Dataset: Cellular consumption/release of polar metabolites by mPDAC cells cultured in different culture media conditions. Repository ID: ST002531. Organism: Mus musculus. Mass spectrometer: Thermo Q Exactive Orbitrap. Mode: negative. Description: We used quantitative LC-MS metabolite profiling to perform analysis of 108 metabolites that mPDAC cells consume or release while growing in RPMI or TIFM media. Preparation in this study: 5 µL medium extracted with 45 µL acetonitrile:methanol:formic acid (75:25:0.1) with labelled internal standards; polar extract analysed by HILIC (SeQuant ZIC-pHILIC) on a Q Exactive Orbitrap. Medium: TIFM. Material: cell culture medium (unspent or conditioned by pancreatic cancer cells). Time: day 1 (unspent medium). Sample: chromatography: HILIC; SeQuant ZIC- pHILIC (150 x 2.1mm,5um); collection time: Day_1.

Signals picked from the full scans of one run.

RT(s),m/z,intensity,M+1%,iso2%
537,214.997,7.3e4,-,-
537,159.846,4.9e4,-,-
537,115.004,3.4e4,-,-
537,442.870,2.5e4,-,-
538,172.832,1.2e5,-,-
538,166.837,6.5e4,-,-
538,165.021,5.8e4,-,-
538,290.916,2.5e4,-,-
539,170.835,2.0e5,-,-
539,208.946,1.7e5,-,-
539,270.900,1.5e5,-,-
539,198.081,1.5e5,-,-
539,208.928,1.4e5,-,-
539,174.830,5.6e4,-,-
539,140.011,4.9e4,-,-
539,161.844,4.2e4,-,-
539,348.879,3.0e4,-,-
540,260.054,2.4e5,-,-
540,194.053,1.9e5,-,-
540,169.835,1.5e5,-,-
540,162.844,1.1e5,-,-
540,164.840,6.9e4,-,-
540,188.094,6.4e4,-,-
540,346.882,5.7e4,-,-
540,269.903,5.4e4,-,-
540,193.817,5.2e4,-,-
540,179.843,3.0e4,-,-
542,114.032,1.8e5,-,-
542,351.060,1.6e5,-,-
542,252.069,1.3e5,-,-
542,219.047,1.3e5,-,-
542,290.908,1.2e5,-,-
542,285.048,8.2e4,-,-
542,353.057,7.8e4,-,-
542,685.195,6.9e4,-,-
542,201.115,6.8e4,-,-
542,334.978,6.7e4,-,-
542,159.533,5.9e4,-,-
542,259.057,5.1e4,-,-
542,152.888,5.1e4,-,-
543,158.035,1.3e5,-,-
543,164.841,1.2e5,-,-
543,273.103,1.1e5,-,-
543,131.958,9.8e4,-,-
543,246.059,7.7e4,-,-
543,335.905,7.7e4,-,-
543,334.986,6.5e4,-,-
543,72.391,4.9e4,-,-
543,340.669,4.7e4,-,-
543,248.056,4.5e4,-,-
543,753.675,4.5e4,-,-
543,119.312,4.3e4,-,-
544,96.964,2.2e5,-,-
544,150.891,1.4e5,-,-
544,171.833,7.1e4,-,-
544,159.413,6.4e4,-,-
544,350.359,6.1e4,-,-
544,76.960,5.7e4,-,-
544,157.909,5.5e4,-,-
544,159.068,5.3e4,-,-
544,192.244,5.1e4,-,-
544,211.733,3.4e4,-,-
544,78.090,3.3e4,-,-
545,336.901,2.5e5,-,-
545,662.405,8.7e4,-,-
545,392.886,8.2e4,-,-
545,159.416,7.3e4,-,-
545,275.937,6.0e4,-,-
545,586.767,5.2e4,-,-
545,414.879,4.7e4,-,-
545,74.210,3.5e4,-,-
546,70.947,2.5e5,-,-
546,258.923,2.4e5,-,-
546,134.866,2.3e5,-,-
546,390.889,1.7e5,-,-
546,150.888,1.5e5,-,-
546,254.941,1.2e5,-,-
546,98.962,1.1e5,-,-
546,208.847,1.0e5,-,-
546,154.882,8.7e4,-,-
546,334.915,8.2e4,-,-
546,212.841,7.6e4,-,-
546,145.052,6.5e4,-,-
546,168.752,6.1e4,-,-
546,113.226,4.6e4,-,-
546,176.458,4.0e4,-,-
548,119.987,2.1e5,-,-
548,197.960,1.1e5,-,-
548,210.844,1.1e5,-,-
548,234.933,1.0e5,-,-
548,159.535,7.5e4,-,-
548,434.896,7.4e4,-,-
548,251.947,7.0e4,-,-
548,136.086,5.9e4,-,-
548,149.316,4.9e4,-,-
548,144.137,4.4e4,-,-
548,72.690,4.3e4,-,-
549,276.934,1.8e5,-,-
549,423.939,1.7e5,-,-
549,74.941,1.6e5,-,-
549,98.956,1.3e5,-,-
549,268.803,1.3e5,-,-
549,136.864,1.2e5,-,-
549,162.840,1.2e5,-,-
549,118.953,1.0e5,-,-
549,88.005,8.4e4,-,-
549,391.889,7.4e4,-,-
549,121.033,6.9e4,-,-
549,266.806,6.1e4,-,-
549,197.527,6.1e4,-,-
549,92.471,5.7e4,-,-
549,184.705,5.7e4,-,-
549,137.893,5.4e4,-,-
549,97.521,5.0e4,-,-
549,154.870,4.7e4,-,-
549,85.195,4.1e4,-,-
549,78.766,3.5e4,-,-
549,71.795,3.3e4,-,-
550,152.885,1.7e5,-,-
550,98.958,1.6e5,-,-
550,553.714,9.4e4,-,-
550,523.372,9.4e4,-,-
550,753.659,8.4e4,-,-
550,271.322,8.2e4,-,-
550,270.800,8.2e4,-,-
550,121.984,8.2e4,-,-
550,216.295,7.7e4,-,-
550,469.738,6.8e4,-,-
550,350.364,6.5e4,-,-
550,337.901,5.8e4,-,-
550,162.539,5.7e4,-,-
550,109.795,5.6e4,-,-
550,221.009,5.3e4,-,-
550,541.270,5.0e4,-,-
550,115.003,4.9e4,-,-
550,128.692,4.9e4,-,-
550,237.872,4.7e4,-,-
550,85.251,4.6e4,-,-
550,320.559,4.6e4,-,-
550,125.903,4.5e4,-,-
550,88.799,4.4e4,-,-
550,79.106,4.1e4,-,-
550,86.409,3.7e4,-,-
550,88.772,3.4e4,-,-
550,75.796,3.3e4,-,-
551,333.918,1.6e5,-,-
551,159.477,1.6e5,-,-
551,160.843,1.4e5,-,-
551,637.903,1.3e5,-,-
551,865.181,9.5e4,-,-
551,74.962,8.5e4,-,-
551,159.419,7.7e4,-,-
551,115.004,6.7e4,-,-
551,250.850,6.7e4,-,-
551,384.522,6.6e4,-,-
551,294.403,6.3e4,-,-
551,152.873,6.2e4,-,-
551,95.033,6.1e4,-,-
551,245.160,5.8e4,-,-
551,89.206,5.8e4,-,-
551,99.419,5.5e4,-,-
551,232.614,5.5e4,-,-
551,256.742,5.5e4,-,-
551,123.990,5.4e4,-,-
551,115.602,5.2e4,-,-
551,173.091,4.9e4,-,-
551,158.589,4.6e4,-,-
551,264.922,4.5e4,-,-
551,130.846,4.4e4,-,-
551,214.886,4.4e4,-,-
551,87.592,4.2e4,-,-
551,74.844,4.2e4,-,-
551,221.006,4.1e4,-,-
551,109.239,4.0e4,-,-
551,74.232,3.9e4,-,-
551,81.553,3.8e4,-,-
551,138.037,3.6e4,-,-
552,159.475,1.5e5,-,-
552,98.959,1.5e5,-,-
552,637.888,1.1e5,-,-
552,269.129,1.1e5,-,-
552,132.901,6.5e4,-,-
552,205.875,5.9e4,-,-
552,107.594,5.4e4,-,-
552,165.601,5.2e4,-,-
552,301.905,5.2e4,-,-
552,146.692,4.7e4,-,-
552,123.869,4.6e4,-,-
552,152.888,4.5e4,-,-
552,329.155,4.4e4,-,-
552,138.032,4.3e4,-,-
552,144.032,4.3e4,-,-
552,201.636,4.1e4,-,-
552,74.229,4.0e4,-,-
552,91.713,3.8e4,-,-
552,227.528,3.6e4,-,-
552,75.477,3.5e4,-,-
554,318.013,2.2e5,-,-
554,166.027,1.5e5,-,-
554,135.896,1.4e5,-,-
